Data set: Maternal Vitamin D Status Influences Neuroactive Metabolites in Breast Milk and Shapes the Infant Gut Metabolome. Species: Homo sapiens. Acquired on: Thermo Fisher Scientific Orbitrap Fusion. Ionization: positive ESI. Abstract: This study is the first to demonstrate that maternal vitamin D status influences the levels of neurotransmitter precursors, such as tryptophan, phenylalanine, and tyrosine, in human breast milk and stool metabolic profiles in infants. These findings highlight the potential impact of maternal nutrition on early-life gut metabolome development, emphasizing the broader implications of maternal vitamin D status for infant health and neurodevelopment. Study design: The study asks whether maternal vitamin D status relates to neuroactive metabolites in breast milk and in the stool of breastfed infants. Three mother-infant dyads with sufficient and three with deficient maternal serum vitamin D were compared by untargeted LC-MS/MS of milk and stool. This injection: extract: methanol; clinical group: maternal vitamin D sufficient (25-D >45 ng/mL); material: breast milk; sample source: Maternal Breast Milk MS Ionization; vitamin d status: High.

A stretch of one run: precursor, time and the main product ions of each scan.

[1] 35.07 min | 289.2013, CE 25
Product m/z,norm. int.
202.078,999
171.014,554
227.201,498
65.060,287
153.003,283

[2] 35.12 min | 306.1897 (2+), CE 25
Product m/z,norm. int.
239.113,999
171.014,915
283.175,688
202.078,660
155.019,334
580.756,280
241.127,254
266.053,245
173.549,236
128.541,229
488.951,228
116.258,217
178.300,214
294.682,209
154.312,200
108.943,197
103.215,187
91.481,186
102.330,182
130.299,174

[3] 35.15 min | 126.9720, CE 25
Product m/z,norm. int.
108.044,999
82.785,959
56.965,816
83.741,754
58.376,717
51.380,680

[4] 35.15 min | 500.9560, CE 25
Product m/z,norm. int.
173.011,999
477.402,471
171.014,456
241.110,360
172.014,357
196.027,175
393.307,166
202.078,160
157.016,135
478.403,104
240.114,85
239.112,83
225.115,79
89.060,63
194.031,62
492.313,60
154.048,54
243.125,51
320.189,49
94.975,49
89.091,44

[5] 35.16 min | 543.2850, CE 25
Product m/z,norm. int.
497.951,999
115.964,944
502.957,907
479.941,562
520.967,474
116.972,279
133.970,137
115.959,135
133.975,119
289.996,99
501.959,86
478.944,48
503.358,48
248.970,45
156.991,42
202.078,38
461.932,38
98.961,36
266.980,36
496.954,33
477.941,32
479.980,28
487.237,26
500.956,21
502.360,21
113.964,21
139.988,21
495.952,20

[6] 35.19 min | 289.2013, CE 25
Product m/z,norm. int.
202.078,999
171.014,648
227.201,506
57.070,470
106.056,323

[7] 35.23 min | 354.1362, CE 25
Product m/z,norm. int.
308.901,999
218.995,674
331.916,543
175.005,510
202.078,487
298.062,213
218.906,213
354.137,207
331.303,185
242.011,176
210.754,169
294.160,168
299.050,168
244.867,163
169.835,162
298.031,157
61.055,155
194.994,154
94.075,151
79.021,143
111.034,142
73.047,135

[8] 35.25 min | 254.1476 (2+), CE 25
Product m/z,norm. int.
202.078,999
218.995,845
242.011,812
173.545,424
150.951,421
156.995,396
150.929,395
101.090,346
354.137,345
121.153,336
90.451,329
106.874,328
82.811,324
231.955,308
110.377,292
70.619,277

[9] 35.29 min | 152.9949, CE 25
Product m/z,norm. int.
88.004,999
89.002,718
111.968,541
88.952,306
115.964,284
97.009,273
98.007,260
70.942,209
117.959,174
133.975,167
111.020,147
129.979,127
135.970,126
112.018,119
88.968,118
100.014,112
70.958,110
111.984,104
116.972,89
138.980,72
118.967,62
140.976,55
78.999,53
79.997,50
150.937,41
101.011,36
150.931,36
106.963,30
150.951,27
152.995,25
69.981,21

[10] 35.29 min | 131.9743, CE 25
Product m/z,norm. int.
97.009,999
98.007,448
115.964,415
111.020,346
88.004,179
117.959,152
112.018,146
106.015,135
116.972,128
86.096,96
107.013,67
89.002,60
118.967,47
109.019,41
87.004,39
100.014,36
113.964,31
131.974,27
78.999,25
99.013,22

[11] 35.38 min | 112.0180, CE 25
Product m/z,norm. int.
88.004,999
89.002,691
97.009,277
98.007,168
57.935,55
79.997,40
100.011,32
78.999,31
91.006,26
100.957,20

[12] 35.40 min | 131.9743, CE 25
Product m/z,norm. int.
88.004,999
89.002,417
115.964,389
97.009,239
117.959,144
116.972,96
98.007,93
86.096,70
78.999,56
111.020,54
87.004,46
113.964,44
100.014,40
118.967,34
79.997,28
112.018,21

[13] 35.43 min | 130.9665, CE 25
Product m/z,norm. int.
87.004,999
97.010,851
113.964,640
115.964,351
111.020,296
110.020,264
96.010,256
88.004,159
106.015,109
116.972,106
90.948,62
99.014,62
77.999,41
72.937,39
108.958,38

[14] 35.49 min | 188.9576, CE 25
Product m/z,norm. int.
106.904,999
147.931,520
165.942,102
150.942,25
113.963,24
150.931,22
149.023,21

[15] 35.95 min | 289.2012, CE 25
Product m/z,norm. int.
202.078,999
227.201,788
171.014,715
224.927,428
223.030,396
60.019,330
71.086,326
61.055,319
59.924,282

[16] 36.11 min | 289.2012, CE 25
Product m/z,norm. int.
202.078,999
171.014,723
227.201,547
114.066,364
224.926,364
81.012,267

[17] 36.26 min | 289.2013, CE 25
Product m/z,norm. int.
202.078,999
171.014,889
150.933,413
231.769,369
227.200,340
71.086,338
150.944,305
271.863,300
163.928,290
71.103,285
66.097,274

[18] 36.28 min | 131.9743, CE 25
Product m/z,norm. int.
88.004,999
89.002,413
115.964,373
97.009,269
86.096,162
117.959,115
116.972,102
98.007,93
113.964,57
78.999,57
100.014,40
118.967,39
87.004,37
90.948,30
111.020,30
79.997,25
72.937,23

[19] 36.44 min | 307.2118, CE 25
Product m/z,norm. int.
171.014,999
307.212,412
239.113,370
153.003,290
289.201,248
221.102,192
155.019,188
223.118,110
202.078,69
240.114,46
172.013,44
137.008,40
150.972,34
290.204,32
242.844,31
150.938,26
168.953,25
94.992,24
255.881,24
150.961,24
105.012,23
139.053,21

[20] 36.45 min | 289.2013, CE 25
Product m/z,norm. int.
202.078,999
171.014,694
227.200,610
208.946,458
140.857,329
71.007,288

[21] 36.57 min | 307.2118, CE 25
Product m/z,norm. int.
171.014,999
307.212,540
239.113,454
155.019,148
223.118,101
172.014,83
240.113,53
202.078,52
194.030,47
153.003,28
289.202,21

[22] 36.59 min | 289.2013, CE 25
Product m/z,norm. int.
171.014,999
202.078,995
227.200,597
57.070,401
76.039,278
224.220,265

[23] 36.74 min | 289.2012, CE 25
Product m/z,norm. int.
171.014,999
202.078,776
227.201,553
188.086,297
100.855,259
57.070,253
248.086,244
261.956,244
234.003,233
131.894,219

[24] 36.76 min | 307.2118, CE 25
Product m/z,norm. int.
171.014,999
307.212,558
239.113,437
155.019,156
172.014,84
223.118,77
240.115,67
202.078,43
194.030,41
153.003,26

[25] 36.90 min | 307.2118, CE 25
Product m/z,norm. int.
171.014,999
307.212,547
239.113,545
155.019,198
223.118,94
172.014,82
240.114,69
202.078,36
153.003,34
194.030,23

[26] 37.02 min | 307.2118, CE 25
Product m/z,norm. int.
171.014,999
239.113,483
307.212,468
155.019,172
223.118,91
172.014,82
240.114,58
194.030,36
202.078,36
153.004,26

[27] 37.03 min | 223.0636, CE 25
Product m/z,norm. int.
113.964,999
141.958,686
159.969,346
223.064,255
131.974,196
155.975,155
200.972,126
149.023,121
202.078,84
177.957,80
194.118,70
137.964,60
156.982,54
132.959,53
138.055,48
150.939,43
111.968,42
97.969,41
182.963,39
157.974,38
177.054,31
196.921,28
209.854,24

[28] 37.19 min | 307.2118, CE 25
Product m/z,norm. int.
171.014,999
307.212,486
239.113,387
153.003,278
289.201,177
155.019,171
221.102,170
223.118,131
172.014,88
202.078,35
290.203,34
240.114,33
137.008,28

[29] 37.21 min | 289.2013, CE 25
Product m/z,norm. int.
171.014,999
202.078,490
227.201,414
239.113,199
208.952,179
108.976,175
76.912,165
103.054,152
143.120,142

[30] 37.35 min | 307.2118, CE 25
Product m/z,norm. int.
171.014,999
307.212,509
239.113,435
155.019,191
172.014,79
240.115,71
223.118,70
194.030,38
153.003,29
202.078,25

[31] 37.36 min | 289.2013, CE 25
Product m/z,norm. int.
171.014,999
202.078,674
153.003,467
227.201,397
239.112,359
57.070,268
150.933,222
251.790,202
263.203,188
185.046,187

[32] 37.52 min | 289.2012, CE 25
Product m/z,norm. int.
171.014,999
202.078,716
227.200,468
153.004,316
239.114,270
214.827,241
57.070,217
128.128,207
95.860,191

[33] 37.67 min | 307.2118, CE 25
Product m/z,norm. int.
171.014,999
239.113,394
307.212,376
153.003,303
155.019,211
221.102,196
289.201,157
223.118,99
172.014,77
240.114,54
290.203,41
202.078,36
137.009,34
222.104,24

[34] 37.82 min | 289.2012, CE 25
Product m/z,norm. int.
171.014,999
202.078,446
227.201,332
239.113,195
71.086,171
223.119,152

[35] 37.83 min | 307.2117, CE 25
Product m/z,norm. int.
171.014,999
307.212,457
239.113,392
153.003,300
221.102,206
155.019,205
289.201,157
223.118,128
172.014,91
137.009,55
290.203,50
240.114,43
202.078,32
222.104,21

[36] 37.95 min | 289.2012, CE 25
Product m/z,norm. int.
171.014,999
239.113,511
202.078,493
227.200,251
155.019,234
127.172,149
102.883,144
111.869,136

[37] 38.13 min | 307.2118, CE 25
Product m/z,norm. int.
171.014,999
239.113,422
307.212,388
153.003,267
221.102,210
289.201,197
155.019,179
223.118,108
172.014,83
137.009,52
290.204,45
240.114,38
202.078,34
154.003,23

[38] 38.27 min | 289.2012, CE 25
Product m/z,norm. int.
171.014,999
202.078,662
239.113,497
227.201,379
97.034,272
190.810,239
57.070,216
184.015,205
129.984,190

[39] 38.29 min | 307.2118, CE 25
Product m/z,norm. int.
171.014,999
307.212,453
239.113,367
153.003,286
289.201,217
221.102,213
155.019,190
223.118,116
172.014,69
240.114,43
290.204,43
202.078,31
137.009,29

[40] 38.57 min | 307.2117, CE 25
Product m/z,norm. int.
171.014,999
307.212,470
239.113,442
155.019,179
223.118,82
172.014,75
240.114,64
202.078,27
